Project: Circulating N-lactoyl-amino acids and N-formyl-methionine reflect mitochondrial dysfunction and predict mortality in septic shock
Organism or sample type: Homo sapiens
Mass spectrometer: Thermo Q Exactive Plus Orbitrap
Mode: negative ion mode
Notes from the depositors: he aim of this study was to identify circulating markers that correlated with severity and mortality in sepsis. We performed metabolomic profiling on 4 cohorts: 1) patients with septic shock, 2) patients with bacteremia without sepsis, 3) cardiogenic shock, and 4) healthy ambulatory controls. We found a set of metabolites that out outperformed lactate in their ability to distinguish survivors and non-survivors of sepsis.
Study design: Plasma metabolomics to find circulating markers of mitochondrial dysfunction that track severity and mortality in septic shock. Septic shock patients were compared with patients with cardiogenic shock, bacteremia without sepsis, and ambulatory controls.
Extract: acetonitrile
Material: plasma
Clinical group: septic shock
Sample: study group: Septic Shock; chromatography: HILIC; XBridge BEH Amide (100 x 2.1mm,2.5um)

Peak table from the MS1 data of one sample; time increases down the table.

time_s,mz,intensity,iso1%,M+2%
255,965.894,1.1e6,25,-
255,158.082,3.9e5,-,-
255,212.090,3.8e5,-,-
255,940.925,2.7e5,-,-
255,190.072,2.2e5,-,-
255,186.077,2.0e5,-,-
255,174.017,2.0e5,-,-
255,92.876,1.8e5,-,-
255,935.932,1.6e5,-,-
255,313.056,7.5e4,-,-
255,93.096,6.0e4,-,-
255,171.066,5.5e4,-,-
255,142.999,5.5e4,-,-
256,86.207,4.8e5,-,-
256,223.097,2.3e5,-,-
256,269.055,2.0e5,-,-
256,273.171,1.3e5,-,-
256,231.135,1.3e5,-,-
256,909.904,1.0e5,-,-
256,161.082,1.0e5,-,-
256,983.931,1.0e5,-,-
256,873.826,4.6e4,-,-
257,906.904,1.1e6,19,-
257,868.888,7.2e5,18,-
257,90.206,5.1e5,-,-
257,120.038,3.4e5,-,-
257,119.045,2.8e5,-,-
257,860.865,2.5e5,-,-
257,259.155,2.4e5,-,-
257,233.078,1.5e5,-,-
257,92.989,1.4e5,-,-
257,90.427,1.3e5,-,-
257,143.046,1.3e5,-,-
257,182.049,9.4e4,-,-
257,219.087,8.9e4,-,-
257,90.317,8.6e4,-,-
257,145.051,8.2e4,-,-
257,421.125,7.8e4,-,-
257,203.093,7.5e4,-,-
257,967.873,7.0e4,-,-
257,188.093,6.6e4,-,-
257,102.038,4.8e4,-,-
258,541.265,1.1e6,32,8
258,91.051,7.3e5,-,-
258,818.852,6.5e5,19,-
258,895.889,5.3e5,24,-
258,857.850,4.2e5,21,-
258,116.035,4.1e5,-,-
258,103.015,3.6e5,-,-
258,821.852,2.4e5,-,-
258,93.097,1.5e5,-,-
258,193.964,1.5e5,-,-
258,97.767,1.3e5,-,-
258,86.431,9.2e4,-,-
258,166.984,8.8e4,-,-
258,239.129,8.7e4,-,-
258,183.041,7.1e4,-,-
258,893.783,4.0e4,-,-
258,146.045,4.0e4,-,-
259,153.030,7.5e5,-,-
259,379.034,3.8e5,-,-
259,216.088,3.8e5,-,-
259,121.039,2.3e5,-,-
259,574.092,2.3e5,-,-
259,304.122,1.4e5,-,-
259,356.099,1.2e5,-,-
259,244.059,1.1e5,-,-
259,200.104,5.9e4,-,-
259,158.939,4.6e4,-,-
261,147.066,7.2e5,8,-
261,269.035,3.1e5,-,-
261,212.002,3.0e5,-,-
261,257.139,2.6e5,-,-
261,350.039,1.8e5,-,-
261,233.059,1.8e5,-,-
261,283.264,1.2e5,-,-
261,527.213,1.1e5,-,-
261,168.012,9.7e4,-,-
261,306.058,8.9e4,-,-
261,235.056,8.1e4,-,-
261,410.060,7.4e4,-,-
261,394.029,6.5e4,-,-
261,173.082,5.0e4,-,-
262,294.113,5.0e5,32,-
262,254.080,3.9e5,-,-
262,140.010,2.4e5,-,-
262,271.032,1.9e5,-,-
262,539.250,1.7e5,34,-
262,124.023,1.5e5,-,-
262,139.026,1.3e5,-,-
262,184.013,1.1e5,-,-
262,312.109,1.1e5,-,-
262,96.021,8.9e4,-,-
262,97.005,8.5e4,-,-
262,528.290,7.3e4,-,-
262,197.082,5.4e4,-,-
263,131.035,7.4e5,5,-
263,244.094,2.7e5,-,-
263,244.083,1.2e5,-,-
263,303.029,1.2e5,-,-
263,922.900,9.9e4,-,-
263,118.041,6.6e4,-,-
263,208.935,6.0e4,-,-
263,157.062,4.8e4,-,-
264,613.360,5.8e5,37,7
264,165.005,1.4e5,-,-
264,282.084,1.4e5,-,-
264,150.056,1.2e5,-,-
264,925.900,1.1e5,-,-
264,318.997,7.8e4,-,-
264,300.039,7.5e4,-,-
264,223.009,7.0e4,-,-
264,303.072,5.4e4,-,-
264,376.701,5.2e4,-,-
265,158.082,3.2e5,-,-
265,914.877,3.0e5,-,-
265,138.023,2.3e5,-,-
265,261.029,2.1e5,-,-
265,181.123,1.0e5,-,-
265,235.072,1.0e5,-,-
265,150.023,7.3e4,-,-
265,319.166,6.1e4,-,-
265,227.202,4.1e4,-,-
265,496.230,4.0e4,-,-
266,797.829,4.0e5,21,-
266,212.090,3.3e5,-,-
266,174.077,2.7e5,-,-
266,833.806,2.5e5,15,-
266,131.084,2.4e5,-,-
266,406.070,2.0e5,-,-
266,859.832,1.8e5,23,-
266,197.049,1.7e5,-,-
266,143.071,1.2e5,-,-
266,170.080,1.2e5,-,-
266,156.067,8.8e4,-,-
266,235.023,8.6e4,-,-
266,155.108,6.0e4,-,-
266,408.067,5.7e4,-,-
268,267.124,8.4e5,16,-
268,223.098,4.1e5,16,-
268,172.062,3.2e5,-,-
268,219.077,2.7e5,-,-
268,418.108,2.7e5,22,-
268,213.088,2.6e5,-,-
268,233.026,2.1e5,-,-
268,212.023,1.9e5,-,-
268,109.041,9.6e4,-,-
268,879.831,7.7e4,-,-
268,146.082,7.2e4,-,-
268,195.063,6.3e4,-,-
268,136.892,5.8e4,-,-
268,288.091,5.6e4,-,-
268,179.108,5.4e4,-,-
268,279.233,4.2e4,-,-
268,181.014,4.0e4,-,-
268,240.975,4.0e4,-,-
269,936.915,5.9e5,21,-
269,82.954,3.8e5,-,-
269,257.140,2.1e5,-,-
269,134.895,1.9e5,-,-
269,84.951,1.1e5,-,-
269,300.084,8.1e4,-,-
269,265.019,4.8e4,-,-
269,194.906,4.1e4,-,-
270,152.996,5.2e5,-,-
270,116.929,3.1e5,-,-
270,124.002,2.8e5,-,-
270,181.009,2.0e5,-,-
270,242.065,1.0e5,-,-
270,322.177,9.5e4,-,-
270,246.981,9.3e4,-,-
270,282.156,8.6e4,-,-
270,204.971,5.8e4,-,-
271,381.152,8.8e5,15,-
271,85.005,8.1e5,-,-
271,211.082,5.3e5,-,-
271,283.078,4.1e5,-,-
271,293.105,2.3e5,-,-
271,249.079,2.2e5,-,-
271,220.083,2.1e5,-,-
271,116.973,2.0e5,-,-
271,282.005,2.0e5,-,-
271,93.046,1.7e5,-,-
271,309.100,1.6e5,-,-
271,194.067,1.1e5,-,-
271,252.089,1.1e5,-,-
271,280.104,8.5e4,-,-
271,92.928,7.2e4,-,-
271,118.970,7.1e4,-,-
271,122.025,6.7e4,-,-
271,177.058,5.1e4,-,-
271,250.987,5.1e4,-,-
271,263.013,5.1e4,-,-
271,308.104,4.6e4,-,-
271,94.925,4.4e4,-,-
272,369.134,9.3e5,17,5
272,300.112,8.4e5,10,-
272,137.036,5.9e5,8,-
272,215.129,4.6e5,13,-
272,337.125,4.4e5,-,-
272,310.119,3.9e5,-,-
272,233.057,3.0e5,-,-
272,230.047,2.7e5,-,-
272,138.017,2.4e5,-,-
272,102.056,2.3e5,-,-
272,510.155,1.7e5,23,-
272,198.038,1.7e5,-,-
272,268.104,1.7e5,-,-
272,285.062,1.6e5,-,-
272,100.077,1.3e5,-,-
272,380.137,1.3e5,-,-
272,206.002,1.2e5,-,-
272,176.056,9.8e4,-,-
272,525.059,9.6e4,-,-
272,914.923,8.7e4,-,-
272,126.056,8.4e4,-,-
272,201.088,8.0e4,-,-
272,174.041,7.5e4,-,-
272,142.998,5.3e4,-,-
272,140.035,4.1e4,-,-
274,340.125,9.0e5,15,-
274,258.075,8.3e5,-,-
274,222.135,7.2e5,10,-
274,278.093,6.2e5,-,-
274,150.039,5.7e5,4,-
274,120.996,4.6e5,-,-
274,181.037,3.9e5,-,-
274,239.093,3.3e5,-,-
274,100.041,2.5e5,-,-
274,467.156,2.5e5,44,-
274,304.085,2.1e5,-,-
274,188.036,2.0e5,-,-
274,342.086,1.9e5,-,-
274,235.063,1.8e5,-,-
274,155.046,1.7e5,-,-
274,223.020,1.3e5,-,-
274,339.141,1.1e5,-,-
274,339.110,9.0e4,-,-
274,193.035,8.5e4,-,-
274,319.077,8.2e4,-,-
274,179.021,6.7e4,-,-
274,237.076,6.5e4,-,-
274,115.015,5.0e4,-,-
274,232.026,4.8e4,-,-
274,149.041,4.2e4,-,-
275,77.021,1.2e6,-,-
275,365.120,8.8e5,16,-
275,260.023,7.8e5,-,-
275,82.030,7.7e5,5,-
275,247.063,7.0e5,-,-
275,203.037,5.4e5,-,-
275,102.020,4.9e5,-,-
275,342.140,4.8e5,-,-
275,367.136,4.8e5,-,-
275,311.061,3.4e5,-,-
275,88.004,3.4e5,-,-
275,217.052,2.8e5,-,-
275,145.014,2.8e5,-,-
275,260.072,2.2e5,-,-
275,286.054,1.9e5,-,-
275,307.084,1.6e5,-,-
275,201.038,9.4e4,-,-
275,310.065,8.7e4,-,-
275,173.026,8.5e4,-,-
275,277.074,8.1e4,-,-
275,363.123,7.1e4,-,-
275,303.118,6.8e4,-,-
275,323.108,4.8e4,-,-
276,222.098,6.3e5,-,-
276,372.097,3.7e5,-,-
276,371.149,3.0e5,21,-
276,223.009,2.1e5,-,-
276,374.113,1.8e5,-,-
276,132.030,1.1e5,-,-
276,310.108,8.8e4,-,-
276,145.032,7.3e4,-,-
276,152.006,6.9e4,-,-
276,265.056,6.1e4,-,-
276,192.034,5.7e4,-,-
276,324.058,5.2e4,-,-
276,194.046,5.0e4,-,-
276,625.154,4.5e4,-,-
276,220.887,4.4e4,-,-
277,129.019,7.9e5,-,-
277,171.041,7.6e5,-,-
277,87.045,5.9e5,-,-
277,434.021,4.0e5,13,-
277,437.034,3.5e5,-,-
277,157.025,3.3e5,-,-
277,368.049,2.3e5,-,-
277,147.066,2.2e5,-,-
277,211.001,2.1e5,-,-
277,113.036,2.0e5,-,-
277,430.005,1.8e5,-,-
277,259.013,1.7e5,-,-
277,255.035,1.3e5,-,-
277,393.045,1.1e5,-,-
277,789.064,1.1e5,-,-
277,302.661,1.0e5,-,-
277,466.149,7.6e4,63,-
277,127.051,6.3e4,-,-
277,123.902,5.7e4,-,-
277,119.079,4.7e4,-,-
278,539.139,7.2e5,25,9
278,416.011,6.6e5,18,9
278,412.039,5.5e5,20,-
278,132.996,3.1e5,-,-
278,215.104,2.2e5,-,-
278,410.060,2.1e5,-,-
278,316.051,2.1e5,-,-
278,113.061,2.0e5,-,-
278,319.020,1.9e5,-,-
278,212.002,1.8e5,-,-
278,296.099,1.5e5,-,-
278,124.023,1.3e5,-,-
278,511.107,1.3e5,-,-
278,187.109,1.2e5,-,-
278,918.942,1.1e5,-,-
278,195.034,1.1e5,-,-
278,282.996,1.0e5,-,-
278,168.012,9.5e4,-,-
278,163.008,9.5e4,-,-
278,208.006,6.5e4,-,-
278,432.002,6.5e4,-,-
278,431.985,6.3e4,-,-
278,451.987,6.2e4,-,-
278,157.050,6.0e4,-,-
278,110.007,5.8e4,-,-
278,197.082,5.7e4,-,-
278,301.060,5.5e4,-,-
278,227.140,5.2e4,-,-
278,123.997,5.0e4,-,-
278,118.992,4.7e4,-,-
278,892.927,4.5e4,-,-
278,135.030,4.4e4,-,-
278,497.128,4.1e4,-,-
280,176.093,1.2e6,7,-
280,328.107,1.1e6,11,-
280,94.981,3.5e5,-,-
280,326.125,3.1e5,21,-
280,199.059,1.8e5,-,-
280,299.098,1.8e5,-,-
280,210.077,1.8e5,-,-
280,332.145,1.2e5,-,-
280,537.123,9.6e4,-,-
280,185.093,8.9e4,-,-
280,244.032,8.8e4,-,-
280,204.088,8.5e4,-,-
280,178.072,8.4e4,-,-
280,282.033,8.2e4,-,-
280,104.027,7.2e4,-,-
280,173.082,5.7e4,-,-
280,372.021,5.0e4,-,-
280,250.075,4.9e4,-,-
280,76.970,4.4e4,-,-
281,154.062,1.1e6,6,-
281,213.113,4.0e5,13,-
281,198.113,3.6e5,-,-
281,99.007,3.5e5,-,-
281,283.030,3.1e5,-,-
281,217.119,3.0e5,12,-
281,334.126,2.3e5,-,-
281,331.071,2.3e5,-,-
281,324.094,2.0e5,-,-
281,543.281,1.6e5,-,-
281,172.958,1.1e5,-,-
281,100.986,9.6e4,-,-
281,291.109,8.4e4,-,-
281,159.066,8.4e4,-,-
281,498.013,7.9e4,-,-
281,142.999,4.5e4,-,-
282,103.004,9.2e5,-,-
282,209.067,7.5e4,-,-
282,225.088,7.2e4,-,-
282,361.081,5.8e4,-,-
283,204.014,5.3e5,-,-
283,209.057,2.0e5,-,-
283,245.043,2.0e5,-,-
283,245.139,1.2e5,-,-
283,266.014,1.1e5,-,-
283,599.050,8.2e4,-,-
283,247.040,8.1e4,-,-
283,286.017,7.1e4,-,-
283,354.104,6.7e4,-,-
283,176.072,6.4e4,-,-
283,94.005,3.9e4,-,-
284,199.098,8.2e5,14,-
284,116.072,4.2e5,-,-
284,226.058,3.1e5,-,-
284,111.031,2.3e5,-,-
284,577.068,2.1e5,25,-
284,283.078,1.9e5,-,-
284,323.161,1.1e5,-,-
284,243.124,8.7e4,-,-
284,490.072,7.9e4,-,-
284,344.073,6.3e4,-,-
284,259.155,5.6e4,-,-
284,533.077,5.3e4,-,-
284,226.996,4.4e4,-,-
285,171.041,8.6e5,7,-
